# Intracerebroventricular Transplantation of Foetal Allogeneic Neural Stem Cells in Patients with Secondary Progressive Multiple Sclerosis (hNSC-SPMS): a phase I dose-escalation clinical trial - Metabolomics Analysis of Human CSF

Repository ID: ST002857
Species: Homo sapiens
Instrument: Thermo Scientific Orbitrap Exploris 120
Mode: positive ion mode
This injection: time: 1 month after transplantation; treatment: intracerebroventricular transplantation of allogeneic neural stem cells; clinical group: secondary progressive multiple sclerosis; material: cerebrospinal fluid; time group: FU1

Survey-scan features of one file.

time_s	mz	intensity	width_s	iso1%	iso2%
41	424.872	6.8e5	1	-	-
41	504.872	6.6e5	1	-	-
41	308.955	6.4e5	1	-	-
41	504.629	6.4e5	1	-	-
41	502.875	6.3e5	1	-	-
41	722.487	6.1e5	1	-	-
41	274.792	6.0e5	1	-	-
41	482.830	6.0e5	1	-	-
41	544.617	6.0e5	1	-	-
41	724.484	5.8e5	1	-	-
41	450.665	5.8e5	1	-	-
41	422.875	5.4e5	1	-	-
41	386.715	5.3e5	1	-	-
41	378.729	5.3e5	1	-	-
41	564.585	5.2e5	1	-	-
41	540.789	5.0e5	1	-	-
41	602.576	4.9e5	1	-	-
41	508.623	4.4e5	1	-	-
41	562.588	4.2e5	1	-	-
41	250.996	4.1e5	1	-	-
41	796.420	3.9e5	1	-	-
41	484.828	3.8e5	1	-	-
41	480.833	3.7e5	1	-	-
41	444.673	3.7e5	1	-	-
41	566.582	3.7e5	1	-	-
41	622.544	3.7e5	1	-	-
41	798.417	3.6e5	1	-	-
41	316.986	3.4e5	2	-	-
41	214.836	3.3e5	1	-	-
41	620.789	3.3e5	1	-	-
41	542.786	3.0e5	1	-	-
41	800.414	3.0e5	1	-	-
41	170.970	3.0e5	1	-	-
41	788.434	2.9e5	1	-	-
41	600.745	2.8e5	1	-	-
41	554.602	2.7e5	1	-	-
41	426.869	2.7e5	1	-	-
41	620.547	2.6e5	1	-	-
41	658.706	2.4e5	2	-	-
41	538.792	2.4e5	1	-	-
41	320.770	2.3e5	1	-	-
41	368.910	2.2e5	1	-	-
41	602.742	1.7e5	1	-	-
41	467.102	1.6e5	4	-	-
41	544.783	1.1e5	1	-	-
41	846.588	7.4e5	1	-	-
41	672.713	7.3e5	1	-	-
41	728.674	7.0e5	1	-	-
41	152.032	7.0e5	1	-	-
41	786.633	6.9e5	1	-	-
41	614.754	6.3e5	1	-	-
41	120.066	6.1e5	1	-	-
41	726.677	6.0e5	1	-	-
41	608.763	5.8e5	1	-	-
41	550.804	5.8e5	1	-	-
41	788.630	5.7e5	1	-	-
41	436.884	5.6e5	1	-	-
41	730.672	5.4e5	1	-	-
41	842.594	5.3e5	1	-	-
41	848.586	4.7e5	1	-	-
41	790.628	4.2e5	1	-	-
41	90.055	4.1e5	1	-	-
41	328.998	3.9e5	1	-	-
41	556.795	3.7e5	1	-	-
41	164.029	3.3e5	1	-	-
41	510.817	3.3e5	1	-	-
41	221.025	3.2e5	1	-	-
41	674.710	2.9e5	1	-	-
41	189.135	2.9e5	1	-	-
41	438.881	2.7e5	1	-	-
41	512.813	2.1e5	1	-	-
41	688.687	1.4e5	1	-	-
42	152.022	5.6e5	1	-	-
42	115.063	5.3e5	1	-	-
42	616.947	4.9e5	1	-	-
42	211.019	4.3e5	1	-	-
42	263.008	3.9e5	1	-	-
42	501.030	3.9e5	1	-	-
42	434.887	3.8e5	1	-	-
42	614.951	3.0e5	1	-	-
42	117.055	2.4e5	1	-	-
42	87.081	2.3e5	1	-	-
42	263.027	2.2e5	1	-	-
42	103.039	1.8e5	1	-	-
42	276.119	1.3e5	1	-	-
42	499.033	6.6e5	1	-	-
42	354.077	5.3e5	1	-	-
42	233.063	3.7e5	2	-	-
42	412.036	2.9e5	1	-	-
42	87.044	2.6e5	1	-	-
42	255.097	2.5e5	1	-	-
42	292.103	2.2e5	2	-	-
42	145.047	1.6e5	1	-	-
42	163.060	1.0e5	5	-	-
42	165.076	9.7e4	2	-	-
42	296.926	6.1e5	2	-	-
42	310.113	5.8e5	2	-	-
42	249.156	3.0e5	1	-	-
42	170.033	2.9e5	1	-	-
42	245.136	2.5e5	1	-	-
42	162.998	2.4e5	1	-	-
42	335.095	2.2e5	1	-	-
42	133.074	2.0e5	1	-	-
42	505.153	1.2e5	2	-	-
42	277.089	1.2e5	2	-	-
42	131.118	2.2e5	1	-	-
42	579.171	1.7e5	2	-	-
42	266.075	1.7e5	1	-	-
42	129.055	1.6e5	3	-	-
42	406.132	1.3e5	2	-	-
42	653.190	9.1e4	2	-	-
43	274.092	7.1e5	1	-	-
43	257.074	6.9e5	1	-	-
43	261.144	6.8e5	1	-	-
43	247.129	6.2e5	1	-	-
43	157.097	6.0e5	1	-	-
43	276.144	5.9e5	1	-	-
43	173.042	5.2e5	1	-	-
43	295.059	5.0e5	1	-	-
43	284.074	4.9e5	1	-	-
43	233.113	4.9e5	1	-	-
43	349.062	4.4e5	1	-	-
43	218.139	4.1e5	1	-	-
43	283.140	3.9e5	1	-	-
43	417.062	3.9e5	1	-	-
43	143.082	3.7e5	1	-	-
43	111.055	3.6e5	2	-	-
43	562.102	3.2e5	1	-	-
43	224.128	3.0e5	1	-	-
43	141.018	2.8e5	1	-	-
43	152.047	2.6e5	1	-	-
43	290.160	2.6e5	1	-	-
43	189.073	2.5e5	1	-	-
43	194.118	2.5e5	1	-	-
43	558.097	2.3e5	1	-	-
43	406.097	2.1e5	1	-	-
43	269.074	2.1e5	2	-	-
43	158.118	2.0e5	1	-	-
43	246.091	1.9e5	1	-	-
43	251.014	1.8e5	1	-	-
43	102.128	1.4e5	2	-	-
43	129.018	1.4e5	1	-	-
43	346.124	1.3e5	1	-	-
43	186.112	1.3e5	1	-	-
43	293.243	1.3e5	1	-	-
43	246.108	1.2e5	1	-	-
43	186.076	1.1e5	2	-	-
43	212.999	1.1e5	1	-	-
43	153.066	7.2e5	1	-	-
43	245.077	7.1e5	1	-	-
43	211.069	6.9e5	1	-	-
43	252.972	6.5e5	1	-	-
43	148.060	6.2e5	1	-	-
43	137.046	6.0e5	1	-	-
43	150.058	5.9e5	1	-	-
43	171.113	5.8e5	1	-	-
43	165.055	4.8e5	1	-	-
43	232.154	4.4e5	1	-	-
43	262.092	3.9e5	1	-	-
43	217.129	3.8e5	1	-	-
43	367.150	3.8e5	1	-	-
43	148.043	3.5e5	1	-	-
43	560.099	3.4e5	1	-	-
43	153.041	3.4e5	1	-	-
43	291.070	3.3e5	1	-	-
43	72.081	3.1e5	1	-	-
43	144.982	3.0e5	1	-	-
43	148.982	2.6e5	1	-	-
43	559.099	2.6e5	1	-	-
43	116.071	2.5e5	2	-	-
43	217.155	2.4e5	1	-	-
43	184.058	2.2e5	1	-	-
43	281.554	2.2e5	1	-	-
43	192.024	2.1e5	1	-	-
43	278.125	2.0e5	1	-	-
43	557.097	1.7e5	1	-	-
43	293.074	1.6e5	1	-	-
43	226.068	1.6e5	1	-	-
43	263.016	1.6e5	2	-	-
43	218.988	1.6e5	1	-	-
43	115.050	1.5e5	1	-	-
43	94.065	1.5e5	2	-	-
43	274.954	1.4e5	1	-	-
43	209.056	1.4e5	1	-	-
43	113.035	1.4e5	1	-	-
43	172.040	1.3e5	1	-	-
43	106.050	1.1e5	2	-	-
43	133.050	1.0e5	3	-	-
43	158.081	8.9e4	4	-	-
43	260.053	8.5e4	2	-	-
43	147.065	7.9e4	2	-	-
43	250.038	5.3e5	1	-	-
43	100.076	4.8e5	4	-	-
43	217.105	4.7e5	2	-	-
43	175.048	3.7e5	1	-	-
43	102.055	2.3e5	8	-	-
43	297.242	1.6e5	68	-	-
43	173.078	1.4e5	1	-	-
43	182.985	1.4e5	1	-	-
43	146.081	1.2e5	2	-	-
